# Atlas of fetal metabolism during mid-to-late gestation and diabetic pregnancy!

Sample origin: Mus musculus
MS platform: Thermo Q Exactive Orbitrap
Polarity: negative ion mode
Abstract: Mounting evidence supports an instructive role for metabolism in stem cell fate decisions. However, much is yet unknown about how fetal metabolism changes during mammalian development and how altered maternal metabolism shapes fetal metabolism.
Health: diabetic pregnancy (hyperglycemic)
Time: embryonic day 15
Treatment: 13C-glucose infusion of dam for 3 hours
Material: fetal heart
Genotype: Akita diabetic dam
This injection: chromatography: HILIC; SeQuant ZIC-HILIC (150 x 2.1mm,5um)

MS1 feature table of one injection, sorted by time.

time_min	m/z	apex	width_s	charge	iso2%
16.00	272.921	7.9e5	21	-	-
16.00	80.010	5.0e5	28	-	-
16.00	145.982	4.9e5	24	-	-
16.00	96.987	4.4e5	24	-	-
16.00	100.973	2.8e5	24	-	-
16.00	277.924	2.5e5	28	-	-
16.05	100.984	2.3e7	24	1	1
16.05	144.974	3.9e6	31	1	1
16.05	408.854	4.9e5	18	1	-
16.05	355.872	4.6e5	14	-	-
16.05	375.868	3.7e5	18	-	-
16.05	628.769	3.6e5	14	-	-
16.05	522.805	2.9e5	17	-	-
16.05	840.698	2.4e5	14	-	-
16.11	310.877	1.7e6	17	1	8
16.11	72.968	1.5e6	10	-	-
16.11	416.841	1.3e6	17	-	-
16.11	350.870	1.0e6	17	-	-
16.11	456.834	3.8e5	17	-	-
16.17	204.913	8.2e6	21	1	7
16.17	244.905	3.1e6	17	1	8
16.17	432.815	7.4e5	14	-	-
16.17	366.843	5.7e5	17	-	-
16.17	288.895	4.9e5	17	-	-
16.17	222.923	3.7e5	24	-	-
16.17	101.060	3.2e5	294	-	-
16.17	94.992	2.6e5	14	-	-
16.17	187.933	2.5e5	21	-	-
16.23	138.940	9.5e6	28	1	7
16.23	72.968	5.5e6	10	-	-
16.23	182.930	4.8e6	28	1	6
16.23	200.941	2.3e6	31	1	8
16.23	260.879	2.0e6	24	1	15
16.23	156.951	1.7e6	28	-	-
16.23	326.851	1.1e6	21	-	-
16.23	448.789	5.0e5	18	-	-
16.29	220.887	6.3e6	21	1	13
16.29	342.825	8.2e5	41	1	20
16.29	304.869	5.3e5	24	-	-
16.29	382.818	4.3e5	45	-	-
16.29	464.763	4.2e5	45	1	26
16.34	116.958	2.4e7	28	1	7
16.34	160.948	8.7e6	28	1	7
16.34	198.904	4.7e6	24	1	15
16.34	154.914	3.4e6	24	1	13
16.34	236.861	3.3e6	17	1	19
16.34	139.974	1.7e6	28	-	-
16.34	95.984	1.6e6	28	-	-
16.34	276.853	1.3e6	21	-	-
16.34	216.915	9.7e5	24	-	-
16.34	320.843	8.6e5	24	1	18
16.34	358.799	5.6e5	21	-	-
16.34	260.905	5.4e5	24	-	-
16.34	74.966	4.5e5	28	-	-
16.34	298.861	4.4e5	17	-	-
16.34	282.887	3.8e5	21	-	-
16.34	172.925	3.7e5	24	-	-
16.34	398.791	3.4e5	52	-	-
16.34	278.851	2.7e5	24	-	-
16.34	420.799	2.6e5	21	-	-
16.34	254.871	2.5e5	21	-	-
16.40	72.968	5.9e6	14	-	-
16.40	336.817	5.1e5	21	-	-
16.40	480.737	3.1e5	49	-	-
16.40	292.827	2.9e5	21	-	-
16.57	100.984	5.3e6	21	-	-
16.92	94.992	3.9e5	45	-	-
17.04	94.991	4.0e5	14	-	-
17.81	122.966	3.9e5	350	-	-
17.81	188.938	2.9e5	260	1	-
17.93	90.970	3.2e5	71	-	-
18.22	90.970	3.3e5	18	-	-
19.05	166.053	1.2e6	142	-	-
19.11	94.992	6.7e5	149	-	-
20.57	166.053	1.3e6	91	-	-
20.57	250.947	3.7e5	336	-	-
20.75	254.919	2.3e5	336	-	-
20.80	166.053	1.3e6	21	-	-
20.80	156.942	4.1e5	226	-	-
21.50	101.060	2.9e5	171	-	-
21.84	156.942	4.2e5	52	-	-
21.84	172.969	3.8e5	323	-	-
22.19	94.992	7.2e5	191	-	-
22.60	156.942	4.9e5	55	-	-
22.60	90.970	4.4e5	269	-	-
22.65	222.914	2.6e5	333	-	-
22.77	166.053	1.9e6	111	-	-
22.88	311.168	5.5e5	23	1	4
22.88	325.184	4.6e5	23	1	5
22.93	94.979	1.7e6	23	-	-
22.99	172.957	8.5e5	30	-	-
22.99	116.927	2.6e5	23	-	-
23.21	101.059	3.5e5	51	-	-
23.38	101.059	3.7e5	14	-	-
23.92	135.944	4.1e5	174	-	-
24.04	101.059	3.9e5	47	-	-
24.46	101.060	3.9e5	25	-	-
25.13	101.059	4.0e5	32	-	-
26.12	100.984	2.9e5	24	-	-
26.65	101.060	3.8e5	14	-	-
27.00	101.060	3.8e5	31	-	-
